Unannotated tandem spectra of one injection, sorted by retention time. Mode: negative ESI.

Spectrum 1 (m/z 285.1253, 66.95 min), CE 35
[138.9789,16]
[150.9439,19]
[152.9910,17]
[159.0111,26]
[164.9109,18]
[166.7919,41]
[175.1517,10]
[186.9918,19]
[195.0060,14]
[201.0635,40]
[217.1342,41]
[223.2800,112]
[225.1522,130]
[237.0293,18]
[239.0812,137]
[241.2214,723]
[249.3127,22]
[253.3073,59]
[255.2347,71]
[257.1941,21]
[265.2099,21]
[266.2245,120]
[267.1483,999]
[268.0265,110]
[269.2485,111]

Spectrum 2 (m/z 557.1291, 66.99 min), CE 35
[349.0918,22]
[471.1741,64]
[473.0981,11]
[513.1675,999]
[539.4274,10]

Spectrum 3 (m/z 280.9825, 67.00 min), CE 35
[100.9982,34]
[108.9348,15]
[136.9087,40]
[142.9108,41]
[189.0221,12]
[201.0399,23]
[204.9519,13]
[209.1671,89]
[211.8095,12]
[223.0707,10]
[235.0001,454]
[236.9546,357]
[238.1042,41]
[252.2592,28]
[253.1270,19]
[263.1424,999]
[265.1755,236]

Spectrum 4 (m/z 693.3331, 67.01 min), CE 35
[306.0575,46]
[399.2647,41]
[413.4023,98]
[429.9727,44]
[528.3585,350]
[530.5582,62]
[536.1520,38]
[546.3012,344]
[549.5227,121]
[563.2301,28]
[566.3105,166]
[605.2734,44]
[611.9734,130]
[630.3970,104]
[633.7100,95]
[647.1406,526]
[649.1395,999]
[666.3813,78]
[675.3900,210]
[676.0813,68]
[691.5315,75]

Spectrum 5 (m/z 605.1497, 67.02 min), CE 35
[267.8083,17]
[269.0329,999]
[270.1358,12]
[307.3247,13]
[310.9783,78]
[344.1786,10]
[349.2463,13]
[371.2781,12]
[413.3332,16]
[443.2406,65]
[455.2604,29]
[461.1129,11]
[471.2071,15]
[473.2307,256]
[541.2247,15]
[545.2687,348]
[556.1259,10]
[560.4319,27]
[563.2530,626]

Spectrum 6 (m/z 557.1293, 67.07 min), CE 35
[349.1318,29]
[413.2133,11]
[469.2495,27]
[471.4113,18]
[511.3706,11]
[513.1491,999]
[539.2476,17]

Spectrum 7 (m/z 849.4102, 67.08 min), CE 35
[425.4642,203]
[447.3928,119]
[473.1902,156]
[537.3088,159]
[563.4816,129]
[593.4383,161]
[605.3306,148]
[615.3874,144]
[640.4902,86]
[645.4775,91]
[651.4410,343]
[658.4833,78]
[659.4573,143]
[667.6110,155]
[713.5372,63]
[746.2147,93]
[761.4799,154]
[762.9555,361]
[765.2823,428]
[776.0861,341]
[795.5732,151]
[803.6497,234]
[805.2904,415]
[807.2932,131]
[811.4299,57]
[831.2749,999]
[833.2411,175]

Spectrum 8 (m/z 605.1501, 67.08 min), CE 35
[253.1886,12]
[268.0340,33]
[269.0865,999]
[270.2115,11]
[311.1505,58]
[417.3673,12]
[443.2399,68]
[455.1655,22]
[473.3141,299]
[535.6550,13]
[545.3221,381]
[559.1302,12]
[563.3302,686]

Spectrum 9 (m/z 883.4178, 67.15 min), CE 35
[306.1877,304]
[384.9803,130]
[427.2507,166]
[431.3339,429]
[475.4507,46]
[477.2324,267]
[551.1707,115]
[575.1215,381]
[587.2153,55]
[689.6887,216]
[691.4312,73]
[705.4074,113]
[796.1345,42]
[819.9484,225]
[822.6620,120]
[826.5193,507]
[827.3671,104]
[836.1780,220]
[837.4909,67]
[838.6588,999]
[839.7554,317]
[844.6880,158]
[846.9523,108]
[850.5375,250]
[862.6224,136]
[864.6167,68]
[865.5059,170]

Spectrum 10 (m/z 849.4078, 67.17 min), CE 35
[298.2560,147]
[359.3752,440]
[439.0257,243]
[538.3793,340]
[559.8874,342]
[623.1987,449]
[634.9254,325]
[655.1041,76]
[657.4358,71]
[677.4958,238]
[705.3110,358]
[718.3656,363]
[721.4542,62]
[739.1904,194]
[745.4622,169]
[766.1186,753]
[786.2933,374]
[787.2115,223]
[790.3323,137]
[803.3698,458]
[805.4736,559]
[807.2269,144]
[812.8673,242]
[814.3637,95]
[817.3050,160]
[821.5117,999]
[831.6704,282]
[844.6418,119]

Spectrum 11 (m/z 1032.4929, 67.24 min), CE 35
[306.1811,999]
[452.3879,12]
[481.3927,34]
[579.2804,15]
[678.9561,86]
[723.4089,34]
[818.5140,52]
[903.3018,110]
[918.2999,28]
[949.7285,51]
[952.3379,19]
[957.4635,14]
[967.4635,29]
[970.6174,113]
[978.2932,57]
[980.4247,40]
[995.5803,56]
[996.5862,131]
[1000.3384,35]
[1014.5421,605]
[1015.2329,60]

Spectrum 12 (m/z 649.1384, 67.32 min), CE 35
[284.3037,22]
[298.3694,11]
[310.0513,11]
[317.3420,10]
[323.2651,29]
[389.1454,26]
[465.2729,46]
[472.2592,30]
[505.3077,50]
[509.9639,13]
[545.5571,66]
[563.7407,10]
[588.5219,13]
[594.4631,31]
[604.5221,97]
[605.3292,999]
[607.0390,19]
[616.5003,29]
[617.4420,35]
[630.5809,29]
[631.4449,51]

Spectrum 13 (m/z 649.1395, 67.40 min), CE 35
[183.1814,13]
[249.1111,13]
[273.1393,29]
[332.2923,33]
[333.1706,11]
[421.4604,14]
[427.2576,16]
[440.7539,12]
[465.3131,106]
[470.4420,11]
[483.3699,11]
[484.3508,14]
[507.5008,13]
[533.4734,29]
[543.4917,54]
[548.5535,12]
[586.4586,47]
[588.3723,11]
[599.4073,22]
[602.6076,39]
[604.6960,95]
[605.3676,999]
[606.2827,47]
[617.3585,44]
[631.2504,47]

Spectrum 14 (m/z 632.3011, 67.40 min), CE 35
[178.8586,41]
[197.1979,11]
[210.0104,86]
[254.1534,340]
[272.1705,999]
[305.9702,26]
[307.2017,14]
[359.3532,300]
[479.2117,15]
[483.5647,21]
[503.1420,16]
[550.7967,13]
[556.4266,21]
[586.2973,28]
[587.3709,36]
[595.1788,15]
[596.3072,10]
[608.7285,14]
[611.8870,13]
[613.1005,28]
[614.6469,63]

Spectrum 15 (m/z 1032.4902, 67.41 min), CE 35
[288.0742,88]
[306.0093,999]
[397.0423,22]
[511.5953,54]
[616.2429,56]
[684.3608,160]
[715.2703,37]
[717.5808,98]
[785.4540,93]
[841.0599,151]
[862.5035,108]
[898.4016,14]
[903.5928,187]
[952.3169,34]
[970.5953,370]
[988.6333,47]
[991.6359,99]
[996.5995,191]
[1014.0603,433]
[1014.7117,272]

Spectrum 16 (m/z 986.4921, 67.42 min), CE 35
[306.0440,999]
[569.1871,58]
[618.4529,46]
[702.1814,35]
[758.3353,26]
[771.0858,17]
[780.9771,21]
[804.0771,44]
[852.4644,21]
[857.1606,14]
[870.8894,103]
[922.6733,34]
[924.4694,90]
[925.9066,19]
[936.2305,21]
[940.4574,20]
[965.3140,41]
[967.3745,22]
[968.1611,208]

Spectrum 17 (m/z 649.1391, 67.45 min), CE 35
[323.1518,20]
[325.3864,19]
[329.3458,28]
[337.1759,14]
[341.2601,12]
[403.3392,11]
[441.4434,10]
[450.2989,11]
[463.2833,12]
[465.1201,93]
[497.2015,11]
[503.1492,25]
[504.9114,14]
[518.4499,16]
[530.2572,21]
[552.2790,36]
[558.3939,13]
[563.5135,18]
[569.4587,19]
[586.5128,63]
[590.0501,46]
[602.6132,19]
[604.1727,59]
[605.3577,999]
[613.7359,15]
[616.3716,15]
[630.3452,22]
[631.2943,64]

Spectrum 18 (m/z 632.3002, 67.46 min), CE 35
[178.9800,10]
[185.0357,12]
[210.1510,73]
[254.1902,307]
[272.1252,999]
[273.1018,19]
[306.1750,18]
[309.2699,12]
[321.3464,15]
[359.3328,234]
[364.1157,10]
[444.5026,10]
[503.0577,16]
[564.2217,35]
[586.4312,27]
[595.6293,12]
[614.3569,30]

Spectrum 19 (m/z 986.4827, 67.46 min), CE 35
[287.9248,26]
[306.1074,999]
[569.1689,15]
[606.3211,17]
[626.1638,23]
[655.2214,12]
[678.4219,22]
[683.8679,15]
[802.9675,17]
[900.6058,12]
[920.5599,26]
[924.6252,93]
[950.4714,52]
[953.6876,23]
[968.2910,171]

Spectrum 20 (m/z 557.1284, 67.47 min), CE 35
[207.1395,11]
[295.2329,13]
[349.2307,32]
[368.2700,13]
[417.1002,15]
[471.1854,63]
[483.4354,13]
[489.5874,16]
[510.8917,23]
[511.8192,16]
[513.2542,999]
[539.0274,55]

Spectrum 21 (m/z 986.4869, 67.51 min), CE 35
[288.0266,17]
[306.1733,999]
[563.4443,10]
[582.2397,14]
[605.3416,33]
[658.1448,21]
[730.7014,63]
[767.6737,21]
[833.9192,31]
[908.7615,19]
[924.5485,167]
[968.1151,164]
[968.9797,44]

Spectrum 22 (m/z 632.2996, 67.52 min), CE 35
[179.1148,19]
[197.0626,29]
[210.0612,70]
[254.1628,210]
[272.1461,999]
[306.2180,16]
[315.3132,19]
[323.3817,16]
[359.3374,247]
[365.1671,15]
[445.1817,14]
[464.8390,10]
[470.3547,13]
[483.1113,19]
[529.4205,15]
[557.0610,11]
[560.3575,14]
[570.1053,12]
[587.4068,22]
[588.3901,14]
[594.2761,49]
[599.0137,11]
[606.4498,14]
[611.4880,12]
[613.8177,58]

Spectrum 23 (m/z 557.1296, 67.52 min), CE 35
[349.1734,11]
[389.1772,16]
[471.2048,51]
[495.5625,28]
[511.3646,24]
[513.2444,999]
[539.2617,58]

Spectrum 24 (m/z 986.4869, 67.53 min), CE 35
[289.2007,48]
[306.2006,999]
[307.2372,126]
[396.9914,65]
[677.2926,222]
[707.4041,107]
[818.2670,168]
[884.6292,170]
[888.3287,207]
[919.8346,151]
[923.7467,113]
[925.3451,701]
[943.2605,376]
[953.2144,39]
[955.6765,71]
[959.8219,142]
[968.1562,85]
[969.1310,189]
[969.8629,309]

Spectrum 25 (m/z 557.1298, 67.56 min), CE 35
[349.1990,13]
[372.6822,11]
[471.2242,29]
[473.0664,12]
[512.6837,31]
[513.2852,999]
[517.3985,12]
[539.2995,27]
[546.9470,19]

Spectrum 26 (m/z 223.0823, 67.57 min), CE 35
[162.9953,999]
[177.0374,12]
[179.1555,31]
[205.1663,17]

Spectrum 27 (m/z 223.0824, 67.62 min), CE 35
[163.0090,999]
[177.1754,17]
[179.1443,40]
[181.0779,14]
[205.1876,21]

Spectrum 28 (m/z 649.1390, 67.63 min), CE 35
[244.0571,62]
[325.1658,44]
[336.9415,27]
[341.1639,21]
[345.2650,19]
[349.1380,26]
[364.1011,51]
[377.4136,15]
[379.4066,21]
[391.3884,27]
[400.1445,27]
[435.4364,21]
[465.3275,328]
[477.4489,38]
[478.5439,29]
[483.2745,71]
[503.3087,27]
[519.9584,54]
[523.2706,52]
[554.1143,85]
[561.9764,112]
[581.2202,21]
[590.0270,68]
[604.1672,159]
[605.3870,103]
[606.2665,999]
[631.7547,43]
[632.8873,94]

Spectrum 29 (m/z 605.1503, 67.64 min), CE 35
[269.1372,999]
[311.1995,43]
[443.2910,39]
[455.1957,28]
[473.2159,284]
[520.8071,12]
[545.2642,246]
[563.2602,637]
[587.6177,19]

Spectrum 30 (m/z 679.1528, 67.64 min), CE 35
[254.0273,14]
[285.2716,14]
[311.2052,16]
[317.0821,11]
[325.2759,26]
[501.3694,19]
[503.5837,21]
[525.4382,22]
[583.1260,15]
[601.7242,26]
[603.2684,22]
[615.7305,15]
[632.5994,16]
[633.6341,26]
[635.2305,999]
[645.2151,11]
[647.1150,74]
[660.2766,25]
[661.3875,69]

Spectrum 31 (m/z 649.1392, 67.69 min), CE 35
[252.1634,36]
[304.8738,49]
[319.1533,60]
[331.1382,32]
[337.0171,36]
[374.8644,47]
[450.9218,67]
[465.4299,358]
[466.3663,43]
[483.4202,134]
[504.5864,32]
[544.5637,31]
[545.4940,45]
[550.4391,40]
[559.7213,25]
[561.5728,60]
[570.1102,27]
[577.3798,27]
[578.0519,34]
[587.6008,38]
[598.2999,26]
[603.7379,112]
[604.5403,41]
[606.2496,999]
[613.7849,52]
[620.4727,60]
[631.6243,163]
[632.3920,63]

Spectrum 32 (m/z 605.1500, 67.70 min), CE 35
[224.2278,10]
[269.1565,999]
[310.9080,14]
[443.3892,49]
[445.0921,11]
[455.1134,20]
[473.3477,300]
[543.5927,10]
[545.2149,386]
[563.3347,627]
[573.4768,11]
[586.4108,24]
[587.2397,29]

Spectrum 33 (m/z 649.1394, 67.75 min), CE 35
[183.1494,28]
[222.2670,30]
[229.2056,25]
[230.2159,24]
[263.1076,74]
[291.2794,21]
[319.3530,17]
[325.6877,28]
[329.1707,30]
[337.0582,27]
[352.2346,79]
[465.3175,203]
[485.2912,19]
[538.5359,29]
[545.5113,20]
[564.2152,28]
[565.4285,22]
[578.3745,25]
[580.0479,16]
[588.4800,54]
[597.9456,106]
[604.3080,131]
[606.3173,999]
[607.2925,114]
[617.3892,134]
[621.5633,41]
[631.3937,132]
[632.3280,25]

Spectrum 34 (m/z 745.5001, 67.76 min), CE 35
[255.2159,498]
[261.1508,52]
[279.3260,720]
[373.3389,26]
[387.4376,27]
[391.2941,126]
[414.1687,32]
[415.3755,214]
[429.2125,57]
[457.3512,28]
[463.1870,44]
[489.4784,47]
[505.1920,31]
[507.2751,89]
[517.2994,30]
[519.2634,45]
[569.4400,83]
[587.2381,999]
[604.9645,97]
[658.6254,121]
[673.5836,40]
[680.9649,68]
[687.5810,52]
[698.9031,68]
[700.8733,50]
[701.4821,40]
[709.6077,53]
[727.1556,81]

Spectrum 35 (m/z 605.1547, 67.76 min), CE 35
[218.9351,13]
[269.0773,999]
[311.0873,92]
[401.0611,11]
[443.1987,71]
[455.1901,37]
[473.3309,301]
[502.0786,20]
[527.0924,14]
[544.0512,15]
[545.2310,357]
[561.1846,21]
[563.3095,715]
[586.6342,11]
[587.3979,12]

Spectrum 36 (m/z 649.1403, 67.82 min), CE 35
[211.1807,12]
[237.1536,12]
[265.1252,12]
[267.1947,11]
[321.2495,24]
[329.4042,24]
[355.0024,15]
[390.6928,21]
[399.2094,19]
[420.4064,17]
[445.5215,17]
[457.5432,13]
[465.3437,46]
[483.3205,46]
[493.1644,15]
[497.8480,45]
[569.5193,15]
[583.4442,14]
[586.9535,24]
[589.4254,13]
[602.6981,15]
[605.3433,999]
[613.5905,22]
[615.3895,11]
[619.7203,24]
[621.3289,44]
[629.8953,16]
[631.3393,11]

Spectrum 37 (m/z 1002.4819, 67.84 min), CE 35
[306.0730,999]
[532.3306,149]
[587.2701,120]
[671.5465,203]
[742.4612,47]
[780.0591,164]
[781.2823,172]
[804.6360,60]
[897.5981,201]
[898.3662,47]
[941.1997,57]
[956.0801,50]
[958.7347,331]
[980.6481,587]
[984.6537,382]
[985.4170,339]

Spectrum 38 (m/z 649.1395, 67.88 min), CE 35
[234.9632,13]
[299.2344,13]
[301.3418,14]
[329.1772,13]
[458.4061,41]
[465.4073,104]
[586.3951,26]
[589.1555,68]
[603.0115,22]
[605.3649,999]
[620.4498,28]
[630.5702,11]
[631.4665,26]
[640.4737,18]

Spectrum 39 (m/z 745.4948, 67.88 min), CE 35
[255.2881,523]
[279.3022,512]
[391.3197,34]
[415.1509,210]
[483.4854,70]
[489.4661,175]
[507.4647,183]
[510.2990,24]
[519.3008,27]
[542.2972,35]
[559.5600,26]
[567.1076,44]
[574.9231,45]
[581.1506,22]
[583.4193,25]
[587.4055,999]
[605.2696,212]
[627.7080,22]
[655.3366,23]
[671.0125,73]
[681.2068,150]
[691.4849,39]
[699.3276,36]
[700.0638,34]
[701.1508,24]
[722.8535,46]
[724.2255,20]
[727.6812,108]

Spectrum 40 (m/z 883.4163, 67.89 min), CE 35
[375.2166,221]
[513.5692,201]
[539.6682,275]
[567.1510,348]
[589.2463,215]
[620.0421,66]
[711.5746,434]
[715.3693,51]
[725.5312,145]
[734.9304,61]
[739.5815,216]
[749.3731,188]
[757.6407,61]
[785.5512,144]
[798.5250,352]
[837.0829,999]
[839.3170,411]
[851.8059,820]
[865.8787,212]

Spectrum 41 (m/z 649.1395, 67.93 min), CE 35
[319.1324,20]
[381.1843,12]
[446.0360,19]
[465.4180,48]
[483.3497,31]
[529.6107,11]
[541.4872,10]
[556.9991,11]
[565.4391,16]
[571.1425,20]
[586.0026,11]
[602.0965,31]
[605.3400,999]
[630.6487,14]
[631.4646,16]

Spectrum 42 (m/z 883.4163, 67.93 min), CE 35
[439.3524,315]
[532.5262,383]
[628.5327,283]
[665.3788,334]
[668.6641,158]
[719.1250,587]
[725.3389,793]
[737.4572,243]
[766.3185,222]
[797.1231,156]
[799.0068,248]
[804.6378,211]
[814.8477,236]
[822.3929,496]
[838.4288,472]
[839.2885,465]
[851.6038,513]
[863.1317,153]
[864.7840,999]
[865.9672,184]

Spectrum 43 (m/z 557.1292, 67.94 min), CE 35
[349.3245,18]
[471.3476,41]
[511.2513,21]
[513.1215,999]
[513.7622,10]
[521.3101,16]
[539.0183,14]

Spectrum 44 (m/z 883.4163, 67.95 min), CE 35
[256.9269,241]
[344.2115,162]
[358.0062,61]
[364.2700,129]
[405.9582,113]
[547.3903,96]
[561.6963,65]
[588.4724,97]
[673.5444,191]
[696.8521,56]
[740.5727,72]
[751.8101,108]
[764.4164,208]
[766.6983,56]
[770.3472,194]
[772.6448,277]
[799.3572,248]
[811.1310,310]
[814.9719,239]
[816.0084,62]
[821.8941,459]
[827.1138,268]
[837.2178,716]
[840.3610,999]
[842.0377,70]
[864.8913,46]
[866.5236,177]

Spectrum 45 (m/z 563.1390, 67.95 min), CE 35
[269.1728,999]
[307.1099,12]
[311.1754,58]
[327.1432,19]
[383.4475,18]
[400.2454,11]
[409.2870,25]
[413.2392,20]
[424.9511,17]
[431.2599,246]
[443.2561,34]
[461.5545,11]
[479.0195,19]
[500.0568,16]
[517.3100,32]
[519.4618,23]
[535.1761,10]
[543.1442,10]

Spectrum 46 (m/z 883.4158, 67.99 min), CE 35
[294.0369,209]
[417.3203,545]
[435.2876,84]
[488.4669,62]
[539.9585,354]
[547.2403,476]
[564.3654,106]
[605.2032,872]
[687.6937,290]
[721.3916,143]
[747.4459,282]
[789.4545,268]
[793.9985,509]
[804.8387,421]
[807.3682,225]
[814.0854,825]
[836.5231,946]
[837.6191,999]
[839.3474,237]
[848.9223,827]
[851.6295,108]
[855.5430,456]

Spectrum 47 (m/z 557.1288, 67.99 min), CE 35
[162.8501,10]
[327.0082,13]
[349.1893,23]
[357.3244,12]
[471.1596,21]
[473.2734,22]
[483.1824,10]
[499.9975,15]
[503.2474,13]
[511.1691,48]
[513.2315,999]
[538.5996,26]

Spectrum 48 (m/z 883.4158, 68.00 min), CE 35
[279.1045,130]
[423.4742,259]
[440.5369,285]
[596.3024,200]
[598.6633,430]
[610.7008,237]
[612.3596,267]
[694.3560,101]
[705.6179,170]
[719.3729,227]
[728.1870,475]
[764.4744,757]
[783.1693,202]
[791.7095,417]
[796.6968,187]
[800.0377,463]
[814.0610,158]
[825.6301,522]
[835.4111,298]
[837.3098,650]
[838.9493,999]
[866.3060,836]

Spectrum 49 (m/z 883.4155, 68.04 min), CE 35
[254.1770,179]
[383.7047,153]
[581.2680,52]
[620.6323,47]
[629.5413,449]
[649.1440,52]
[669.5721,244]
[677.3099,143]
[726.5141,405]
[732.2198,494]
[775.4918,52]
[806.3497,246]
[825.0178,59]
[838.4127,315]
[839.7279,999]
[840.6431,91]
[851.6598,305]
[852.3558,231]
[861.1109,161]
[863.0181,293]
[864.8484,342]
[865.5775,174]
[866.2548,147]
[866.9099,63]

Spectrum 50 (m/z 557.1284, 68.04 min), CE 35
[190.8826,12]
[383.3354,18]
[385.0974,27]
[456.1166,12]
[471.1451,33]
[499.3904,12]
[510.7918,29]
[513.2585,999]
[520.5602,18]
[524.6371,15]
[529.7866,14]
[539.4549,39]
[547.2939,14]

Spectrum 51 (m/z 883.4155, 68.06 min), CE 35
[303.1211,140]
[323.1427,131]
[451.2912,128]
[455.1559,278]
[485.7412,202]
[502.4616,88]
[522.4934,227]
[652.5193,72]
[665.5109,425]
[692.3823,73]
[727.5666,263]
[733.5043,167]
[780.6849,129]
[784.6516,297]
[793.2339,130]
[798.5327,177]
[801.5637,172]
[823.3222,453]
[828.7871,134]
[838.0415,103]
[841.3413,999]
[848.8347,214]
[855.5454,590]
[866.6812,66]
[867.4729,362]

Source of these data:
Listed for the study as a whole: Petroselinum crispum, blank sample
Acquired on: LTQ-FT (Thermo Fisher Scientific)
Sample: treatment: cultivation shelf grown; cultivar: Paramount; organism: Petroselinum crispum; tissue: shoot
Title: LC-MS analysis of parsley
